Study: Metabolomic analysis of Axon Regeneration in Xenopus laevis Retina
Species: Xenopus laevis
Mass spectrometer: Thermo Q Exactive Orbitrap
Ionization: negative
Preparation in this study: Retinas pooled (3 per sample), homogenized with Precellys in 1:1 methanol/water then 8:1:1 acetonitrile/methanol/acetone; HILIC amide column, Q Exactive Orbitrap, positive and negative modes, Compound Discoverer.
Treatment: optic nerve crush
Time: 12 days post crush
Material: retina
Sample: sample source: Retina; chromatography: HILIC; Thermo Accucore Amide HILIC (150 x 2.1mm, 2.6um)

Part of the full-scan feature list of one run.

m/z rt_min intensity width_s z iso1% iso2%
82.9528 3.41 8.8e5 4 - - -
88.0027 3.41 6.9e5 12 - - -
172.0911 3.41 5.5e5 16 - - -
82.9706 3.47 1.6e6 15 - - -
103.0136 3.47 5.9e5 45 - - -
91.0023 3.48 6.8e8 9 1 0 -
158.9776 3.52 5.1e5 24 - - -
91.0023 3.54 6.8e8 7 - - -
218.0930 3.54 7.2e6 7 - - -
91.0023 3.59 6.5e8 3 1 0 -
82.9528 3.59 1.3e6 12 - - -
91.9976 3.59 9.9e5 81 - - -
186.1029 3.61 1.2e6 10 - - -
91.0023 3.64 6.7e8 5 1 0 -
105.0181 3.64 4.9e6 32 - - -
132.8667 3.64 2.4e6 13 - - -
498.2627 3.64 8.2e5 18 1 33 -
193.8149 3.64 4.9e5 15 - - -
524.2782 3.66 9.3e6 18 1 28 5
500.2784 3.66 7.3e5 20 1 31 -
566.3463 3.68 1.7e6 4 1 29 -
540.3307 3.68 1.3e6 3 1 27 -
91.0023 3.69 5.8e8 4 1 0 -
538.3150 3.69 9.0e5 4 - - -
88.0027 3.69 6.2e5 12 - - -
160.8410 3.71 9.5e5 5 - - -
186.1029 3.73 1.3e6 5 - - -
162.8381 3.73 1.2e6 7 - - -
91.0023 3.75 6.5e8 7 - - -
132.8667 3.75 9.9e6 8 - - -
218.0930 3.75 8.8e6 10 - - -
134.8638 3.75 6.1e6 6 - - -
134.8647 3.75 4.1e6 9 - - -
136.8620 3.75 2.6e6 10 - - -
160.8411 3.75 1.3e6 6 - - -
235.9258 3.75 1.1e6 5 - - -
173.0842 3.75 6.2e5 10 - - -
235.0833 3.75 6.1e5 6 - - -
187.8603 3.75 6.1e5 4 - - -
151.0251 3.75 6.0e5 8 - - -
155.8732 3.75 6.0e5 9 - - -
178.8146 3.75 5.2e5 5 - - -
123.9009 3.75 4.9e5 6 - - -
84.9498 3.75 4.8e5 32 - - -
82.9528 3.76 1.6e6 8 - - -
189.9308 3.76 1.4e6 4 - - -
146.9376 3.76 1.4e6 5 - - -
82.9706 3.76 1.1e6 14 - - -
136.8608 3.76 1.0e6 10 - - -
204.9435 3.76 8.7e5 6 - - -
256.0493 3.76 6.2e5 8 - - -
148.0063 3.76 6.1e5 20 - - -
249.9416 3.76 5.8e5 4 - - -
188.9324 3.76 4.8e5 5 - - -
137.0081 3.78 2.3e6 31 - - -
613.3343 3.85 1.7e6 23 1 16 -
88.0027 3.85 5.6e5 7 - - -
91.0023 3.89 6.3e8 8 - - -
91.0023 3.90 7.1e8 4 - - -
137.0080 3.92 1.9e6 4 - - -
540.3307 3.94 1.9e6 21 1 30 6
103.0136 3.94 6.4e5 13 - - -
91.0023 3.96 6.7e8 5 1 0 -
612.3308 3.96 5.7e6 23 - - -
566.3464 3.96 2.7e6 23 1 27 7
538.3150 3.96 1.5e6 21 1 25 -
586.3151 3.96 5.1e5 21 1 27 -
91.0023 3.99 6.4e8 4 1 0 -
88.0027 3.99 6.5e5 15 - - -
160.8410 4.02 8.4e5 8 - - -
91.0023 4.04 7.2e8 5 1 2 -
197.8073 4.04 5.5e6 5 - - -
82.9528 4.04 1.0e6 17 - - -
199.8044 4.06 2.6e6 7 - - -
91.0023 4.08 6.2e8 5 1 3 -
137.0080 4.08 1.6e6 8 - - -
150.0411 4.09 1.3e6 14 1 6 -
186.1029 4.09 9.3e5 16 - - -
196.0469 4.09 6.7e5 8 - - -
132.8667 4.11 2.3e6 7 - - -
91.0023 4.13 7.0e8 5 - - -
80.9735 4.13 1.2e7 5 - - -
105.0181 4.13 5.7e6 34 - - -
82.9528 4.13 1.3e6 7 - - -
158.9776 4.15 1.4e6 9 - - -
196.0470 4.15 5.9e5 8 - - -
193.8148 4.16 6.6e5 5 - - -
90.9932 4.18 1.1e6 10 - - -
90.9927 4.18 6.9e5 8 - - -
88.0027 4.20 5.7e5 5 - - -
92.0069 4.22 8.0e5 5 - - -
135.0747 4.22 5.8e5 32 - - -
93.0066 4.23 6.9e6 59 - - -
162.8383 4.23 2.5e6 6 - - -
255.8219 4.23 2.3e6 12 - - -
257.8191 4.23 2.2e6 12 - - -
201.8014 4.23 1.8e6 7 - - -
82.9528 4.23 1.0e6 9 - - -
186.1029 4.23 8.4e5 4 - - -
259.8162 4.23 7.0e5 13 - - -
